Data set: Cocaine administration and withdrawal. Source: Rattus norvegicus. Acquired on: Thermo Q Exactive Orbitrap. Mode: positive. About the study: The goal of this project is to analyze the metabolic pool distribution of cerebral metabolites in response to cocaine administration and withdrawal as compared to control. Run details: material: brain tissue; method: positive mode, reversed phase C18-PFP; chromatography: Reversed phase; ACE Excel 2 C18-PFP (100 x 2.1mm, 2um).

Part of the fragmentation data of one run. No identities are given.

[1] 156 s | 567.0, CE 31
strong (>30%): 511.6
medium (5-30%): 177.1 205.1 333.1 515.8 558.0

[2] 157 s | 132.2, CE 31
strong (>30%): 86.1

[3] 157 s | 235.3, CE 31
strong (>30%): 86.1
weak (<5%): 87.1

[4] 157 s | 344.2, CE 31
strong (>30%): 327.2

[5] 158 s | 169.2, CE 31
strong (>30%): 151.1
medium (5-30%): 150.1

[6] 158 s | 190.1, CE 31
strong (>30%): 172.0
medium (5-30%): 144.1 173.0 190.1

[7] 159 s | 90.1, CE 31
strong (>30%): 61.3 62.1 72.1
medium (5-30%): 60.3
weak (<5%): 90.2

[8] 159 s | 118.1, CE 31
strong (>30%): 72.1

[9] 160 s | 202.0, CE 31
strong (>30%): 156.1
medium (5-30%): 155.1 185.0
weak (<5%): 154.1 184.0

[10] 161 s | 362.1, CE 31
strong (>30%): 344.1

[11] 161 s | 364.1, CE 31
strong (>30%): 345.1 346.1

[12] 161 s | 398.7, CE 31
strong (>30%): 246.0 334.3 352.4 353.8 380.1 381.5
medium (5-30%): 124.9 153.2 156.3 199.9 207.5 235.3 243.7 259.1 264.0 270.2 271.4 274.6 296.4 297.2 307.8 308.5 312.7 326.3 335.7 341.2 342.4 356.3 365.9 368.9 370.3 374.1 382.3 383.3 390.2 398.3

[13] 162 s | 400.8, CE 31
strong (>30%): 200.0 202.1
medium (5-30%): 154.1 156.1 201.2

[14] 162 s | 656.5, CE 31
strong (>30%): 644.8
medium (5-30%): 591.1 595.5 623.3 636.7 643.1 644.0 647.6
weak (<5%): 245.2 416.2 528.0 546.1 563.3 569.3 627.8 630.6 638.7

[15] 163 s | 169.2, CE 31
strong (>30%): 151.1
medium (5-30%): 150.1 152.1

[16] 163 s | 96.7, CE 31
strong (>30%): 69.2 79.1
medium (5-30%): 55.0 67.1 68.1 97.0

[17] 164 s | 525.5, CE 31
strong (>30%): 483.9 511.6
medium (5-30%): 181.1 217.1 245.0 416.1 427.3 476.6 498.9 514.8 515.7
weak (<5%): 156.1 319.1 359.1 495.4 500.2 506.6 510.2

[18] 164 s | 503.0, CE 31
strong (>30%): 205.0 447.4 451.8
medium (5-30%): 177.1 333.1 449.2 484.0 494.1
weak (<5%): 178.1 206.1 334.1 488.8

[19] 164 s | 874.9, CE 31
strong (>30%): 664.2 793.5 823.1 824.2 830.4 836.6 863.1
medium (5-30%): 416.2 527.2 546.1 563.2 606.3 665.1 673.3 674.3 681.6 691.3 720.6 721.4 755.3 761.2 789.1 794.3 817.1 818.0 826.0 829.2 831.3 837.5 840.0 848.4 852.9 853.8 856.8 857.7 863.9

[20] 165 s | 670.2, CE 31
strong (>30%): 596.4
medium (5-30%): 333.1 536.1 553.3 559.2 559.9 590.2 592.6 595.7 602.0 624.2 636.5 644.9 654.5 655.7 656.4 658.1 658.9 660.6
weak (<5%): 205.1 423.6 527.0 591.0 605.4 631.7 649.3 650.8 651.8

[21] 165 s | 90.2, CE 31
strong (>30%): 61.4 62.0 72.1
medium (5-30%): 90.0

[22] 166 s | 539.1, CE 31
strong (>30%): 377.2

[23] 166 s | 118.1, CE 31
strong (>30%): 72.2

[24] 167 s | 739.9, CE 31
strong (>30%): 644.7 669.8 674.6 681.5 687.4
medium (5-30%): 235.2 263.1 569.2 578.3 606.6 623.3 645.7 656.5 657.9 664.1 665.2 673.9 682.5 692.2 699.1 701.2 703.8 720.8 726.4 727.2 730.9
weak (<5%): 334.0 449.4 526.7 559.3 632.4 670.8 690.6 693.3 695.1 702.0

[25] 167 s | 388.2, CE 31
strong (>30%): 371.2

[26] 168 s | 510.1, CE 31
strong (>30%): 454.5 458.8
medium (5-30%): 177.2 205.0 333.2 449.5 501.2
weak (<5%): 350.3 495.6

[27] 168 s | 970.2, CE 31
strong (>30%): 926.3 929.6 940.7 943.9
medium (5-30%): 890.1 894.1 896.8 897.7 902.6 916.5 917.3 918.2 919.5 920.8 921.8 923.3 924.2 925.3 930.4 933.5 937.1 938.3 939.8 944.8 945.8 947.2 948.0 950.3 951.0 954.0 954.7 955.7 956.5 957.4 958.5 959.7

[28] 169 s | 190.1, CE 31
strong (>30%): 144.1 172.0

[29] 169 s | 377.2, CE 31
strong (>30%): 243.1
medium (5-30%): 244.2 359.2

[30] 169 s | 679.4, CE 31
strong (>30%): 568.7 605.3 606.0 667.8
medium (5-30%): 205.1 333.2 437.3 550.0 562.6 599.3 600.0 611.3 633.7
weak (<5%): 315.1 559.6 604.6 607.2 661.6
